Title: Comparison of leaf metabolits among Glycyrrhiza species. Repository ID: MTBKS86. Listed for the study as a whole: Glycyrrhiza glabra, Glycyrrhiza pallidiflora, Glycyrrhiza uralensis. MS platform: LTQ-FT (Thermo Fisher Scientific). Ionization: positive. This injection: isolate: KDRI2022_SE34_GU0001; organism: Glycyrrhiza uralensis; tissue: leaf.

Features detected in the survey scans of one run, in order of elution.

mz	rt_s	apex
380.032	2229	6.8e4
939.291	2229	5.1e4
934.335	2229	4.6e4
718.301	2229	3.9e4
987.482	2229	3.5e4
379.039	2229	2.7e4
883.421	2229	1.9e4
311.995	2229	1.7e4
309.998	2231	5.0e4
726.392	2231	3.3e4
236.184	2231	2.5e4
486.197	2231	2.5e4
728.313	2231	2.5e4
814.408	2231	2.3e4
733.269	2231	2.0e4
491.153	2231	1.7e4
891.332	2233	9.2e4
851.392	2233	9.0e4
886.377	2233	8.2e4
886.410	2233	7.6e4
891.366	2233	7.4e4
454.178	2233	6.6e4
671.328	2233	3.1e4
715.352	2233	2.9e4
819.363	2233	2.6e4
815.371	2233	2.6e4
833.334	2233	2.5e4
445.678	2233	2.3e4
445.692	2233	2.0e4
833.364	2233	1.7e4
851.343	2233	1.7e4
710.396	2235	2.5e4
331.081	2235	2.0e4
886.455	2235	1.7e4
702.273	2237	8.5e4
881.419	2237	8.1e4
702.293	2237	6.4e4
898.445	2237	5.3e4
351.144	2237	2.3e4
351.153	2237	2.3e4
881.367	2237	2.1e4
547.145	2238	5.6e4
308.001	2238	5.3e4
379.039	2238	3.0e4
708.344	2238	2.4e4
612.250	2238	2.2e4
713.300	2238	1.7e4
811.420	2240	6.7e4
975.479	2242	5.5e4
970.524	2242	4.8e4
470.280	2242	2.2e4
502.226	2243	5.7e4
935.485	2243	1.9e4
235.181	2244	9.5e4
549.124	2244	6.7e4
635.198	2244	3.2e4
718.288	2244	1.7e4
571.106	2246	2.1e4
234.138	2246	2.0e4
718.266	2246	1.7e4
623.299	2247	8.0e4
789.336	2247	6.1e4
399.204	2247	5.2e4
533.129	2247	2.5e4
805.331	2247	2.4e4
234.134	2247	2.4e4
549.160	2247	2.2e4
918.456	2247	2.1e4
1267.570	2247	1.8e4
843.455	2247	1.7e4
616.309	2249	9.7e4
377.042	2249	4.1e4
923.410	2249	2.5e4
398.196	2249	2.0e4
1094.533	2250	1.8e4
399.152	2251	7.6e4
380.032	2251	7.3e4
394.197	2251	7.2e4
580.240	2251	6.6e4
308.001	2251	5.9e4
701.282	2251	5.6e4
753.355	2251	5.6e4
584.241	2251	5.4e4
1076.465	2251	5.2e4
399.159	2251	4.6e4
585.195	2251	4.2e4
1118.724	2251	3.8e4
625.234	2251	3.5e4
775.297	2251	2.9e4
382.202	2251	2.8e4
609.294	2251	2.5e4
797.320	2251	1.9e4
359.170	2251	1.8e4
609.256	2253	5.6e4
770.342	2253	4.2e4
595.369	2253	3.8e4
770.367	2253	2.9e4
775.322	2253	2.5e4
611.288	2253	2.5e4
772.328	2253	2.3e4
998.503	2253	1.9e4
289.070	2253	1.8e4
971.486	2253	1.7e4
497.114	2253	1.7e4
617.351	2253	1.7e4
484.254	2254	6.7e4
1029.491	2254	4.8e4
378.025	2254	4.3e4
860.444	2254	3.6e4
791.303	2254	2.3e4
747.343	2254	2.3e4
829.384	2256	3.4e4
824.429	2256	3.0e4
289.071	2256	2.1e4
551.140	2257	3.1e4
526.250	2257	1.8e4
311.995	2257	1.8e4
531.205	2257	1.8e4
241.141	2258	6.5e4
308.001	2258	5.3e4
413.220	2260	6.0e4
226.136	2260	4.6e4
573.263	2260	4.3e4
742.387	2260	3.0e4
241.145	2261	7.2e4
241.142	2261	5.6e4
1156.642	2261	4.9e4
226.140	2261	4.4e4
226.139	2261	3.2e4
226.142	2261	2.8e4
1331.591	2261	2.6e4
733.330	2261	1.7e4
698.332	2262	6.3e4
621.328	2262	5.1e4
666.299	2262	3.8e4
346.184	2262	3.4e4
348.662	2262	2.4e4
346.194	2262	2.3e4
348.671	2262	1.7e4
657.349	2264	9.6e4
1317.612	2264	8.8e4
477.285	2264	6.6e4
495.296	2264	3.9e4
357.157	2264	2.6e4
319.669	2264	2.5e4
545.244	2264	2.4e4
659.298	2264	1.7e4
729.332	2266	6.7e4
1201.601	2266	6.3e4
724.377	2266	5.2e4
729.355	2266	4.8e4
724.400	2266	4.6e4
671.365	2266	4.3e4
520.306	2266	3.3e4
331.081	2266	1.7e4
308.001	2268	5.6e4
702.274	2268	5.3e4
702.294	2268	4.3e4
986.519	2268	1.9e4
536.157	2268	1.8e4
498.269	2270	6.6e4
541.132	2270	4.1e4
1123.596	2270	2.6e4
412.212	2270	2.6e4
744.317	2270	2.2e4
249.143	2270	2.1e4
811.403	2270	1.9e4
498.279	2271	5.3e4
504.281	2271	5.0e4
309.998	2271	5.0e4
285.170	2271	4.6e4
509.236	2271	4.4e4
609.271	2271	4.0e4
761.394	2271	3.3e4
396.217	2271	2.1e4
311.995	2271	2.1e4
726.392	2271	1.9e4
380.032	2272	6.0e4
810.373	2272	3.5e4
236.184	2272	2.3e4
380.028	2272	1.8e4
235.177	2274	6.8e4
308.001	2274	5.9e4
287.053	2274	2.7e4
303.050	2275	7.1e4
517.171	2275	4.1e4
287.049	2275	4.0e4
413.220	2275	2.4e4
1110.528	2275	2.0e4
540.947	2275	1.7e4
482.284	2277	9.0e4
241.141	2277	2.5e4
303.044	2277	2.2e4
569.294	2277	2.2e4
241.145	2278	2.7e4
329.066	2278	2.2e4
271.188	2278	1.9e4
464.265	2279	2.8e4
345.061	2279	2.6e4
881.418	2279	2.0e4
1287.601	2282	5.6e4
233.148	2282	4.2e4
519.186	2282	3.2e4
373.128	2282	2.6e4
233.147	2282	2.0e4
644.304	2282	2.0e4
285.075	2282	2.0e4
233.150	2284	2.4e4
498.269	2285	3.0e4
498.279	2285	2.7e4
412.212	2285	1.7e4
1099.533	2286	6.1e4
838.445	2288	3.8e4
425.178	2288	2.8e4
688.259	2288	2.1e4
1085.554	2288	1.7e4
420.223	2289	4.5e4
234.099	2289	4.5e4
843.400	2289	3.8e4
839.360	2289	2.9e4
510.161	2289	2.6e4
839.390	2289	2.5e4
861.390	2289	2.2e4
803.407	2289	2.1e4
1104.496	2291	2.5e4
573.263	2291	2.1e4
234.098	2292	8.2e4
724.289	2292	6.6e4
351.158	2292	6.3e4
705.306	2292	5.0e4
234.106	2292	4.0e4
351.140	2292	3.8e4
234.100	2292	2.8e4
234.095	2292	2.6e4
700.279	2292	2.2e4
718.288	2292	1.9e4
724.254	2292	1.8e4
484.270	2293	8.5e4
1234.428	2293	3.3e4
351.138	2293	3.1e4
718.267	2293	2.4e4
468.260	2293	2.4e4
700.257	2293	2.3e4
555.111	2295	2.7e4
311.995	2295	1.9e4
307.994	2295	1.9e4
710.328	2296	7.8e4
356.659	2296	7.5e4
356.668	2296	7.1e4
511.291	2296	5.7e4
475.269	2296	4.4e4
673.313	2296	4.3e4
354.692	2296	3.4e4
327.667	2296	2.9e4
356.673	2296	2.9e4
237.775	2296	2.8e4
354.191	2296	2.7e4
1299.627	2296	2.7e4
354.187	2296	2.1e4
619.312	2296	1.9e4
539.602	2296	1.8e4
356.659	2298	7.4e4
354.181	2298	4.2e4
439.269	2298	3.3e4
775.307	2298	2.6e4
354.194	2298	2.5e4
757.437	2298	2.4e4
1156.089	2298	1.9e4
639.338	2298	1.9e4
637.295	2298	1.7e4
792.475	2299	6.2e4
797.431	2299	6.2e4
1125.686	2299	6.0e4
583.312	2299	5.2e4
740.394	2299	5.1e4
740.371	2299	4.9e4
745.349	2299	3.8e4
705.370	2299	3.7e4
365.656	2299	3.0e4
687.360	2299	2.5e4
739.428	2299	2.0e4
797.416	2299	1.9e4
797.388	2299	1.8e4
697.342	2299	1.7e4
601.322	2299	1.7e4
641.315	2301	9.6e4
636.359	2301	5.7e4
745.326	2301	4.0e4
825.429	2301	4.0e4
623.343	2301	2.3e4
883.382	2301	2.3e4
721.416	2301	1.7e4
452.280	2303	9.2e4
236.184	2303	2.0e4
710.397	2305	9.3e4
1007.413	2305	7.5e4
675.360	2305	7.4e4
380.032	2305	5.2e4
1021.429	2305	3.0e4
547.181	2305	2.9e4
573.233	2305	2.9e4
715.318	2305	2.3e4
520.306	2305	2.3e4
595.215	2305	1.9e4
716.286	2306	6.3e4
698.275	2306	4.1e4
991.419	2306	2.5e4
514.582	2306	2.0e4
688.291	2306	1.8e4
302.042	2307	7.7e4
309.999	2307	3.6e4
633.124	2307	3.4e4
564.338	2307	2.9e4
652.070	2307	2.1e4
700.291	2308	9.3e4
569.294	2308	3.5e4
533.158	2308	3.4e4
482.275	2308	3.0e4
359.075	2308	3.0e4
482.284	2308	2.6e4
302.036	2308	2.2e4
700.258	2308	2.1e4
498.285	2310	6.3e4
555.148	2310	6.2e4
377.066	2310	3.0e4
351.145	2311	6.1e4
351.153	2311	4.9e4
533.129	2311	3.5e4
810.128	2311	2.2e4
351.157	2311	1.9e4
234.098	2311	1.9e4
359.076	2312	5.6e4
925.340	2312	5.3e4
655.106	2312	4.8e4
319.072	2312	2.9e4
271.188	2312	2.0e4
311.995	2312	1.8e4
732.317	2312	1.8e4
466.281	2314	1.9e4
851.448	2314	1.8e4
695.326	2317	6.4e4
1078.539	2317	2.8e4
379.039	2317	2.8e4
311.995	2317	1.7e4
854.440	2318	8.5e4
761.358	2318	7.1e4
380.032	2318	7.0e4
855.401	2318	4.9e4
850.445	2318	4.4e4
690.371	2318	3.6e4
815.408	2318	2.8e4
655.333	2318	2.5e4
1018.560	2318	1.8e4
839.408	2318	1.7e4
859.395	2320	5.5e4
819.403	2320	2.8e4
569.294	2321	5.4e4
436.285	2321	5.1e4
865.423	2321	2.9e4
540.613	2321	2.5e4
854.422	2321	2.4e4
236.184	2321	2.4e4
756.388	2321	1.7e4
564.338	2322	4.7e4
756.403	2324	9.3e4
696.259	2324	2.1e4
762.361	2324	2.1e4
756.364	2324	2.0e4
482.290	2324	2.0e4
727.352	2324	1.7e4
689.338	2327	6.8e4
373.152	2327	5.7e4
653.317	2327	5.3e4
466.295	2327	4.7e4
617.317	2327	4.6e4
509.275	2327	3.9e4
599.306	2327	2.4e4
373.128	2327	2.1e4
1023.408	2327	2.1e4
455.264	2327	1.9e4
364.663	2327	1.8e4
355.118	2327	1.7e4
311.995	2327	1.7e4
731.347	2329	9.3e4
729.318	2329	8.6e4
691.354	2329	7.8e4
823.396	2329	7.1e4
823.368	2329	5.2e4
673.344	2329	4.5e4
671.298	2329	4.0e4
671.317	2329	3.5e4
527.285	2329	3.3e4
362.188	2329	3.2e4
364.666	2329	2.4e4
1315.622	2329	2.3e4
453.336	2329	2.2e4
362.185	2329	2.1e4
840.439	2331	6.9e4
845.394	2331	3.3e4
808.427	2331	3.0e4
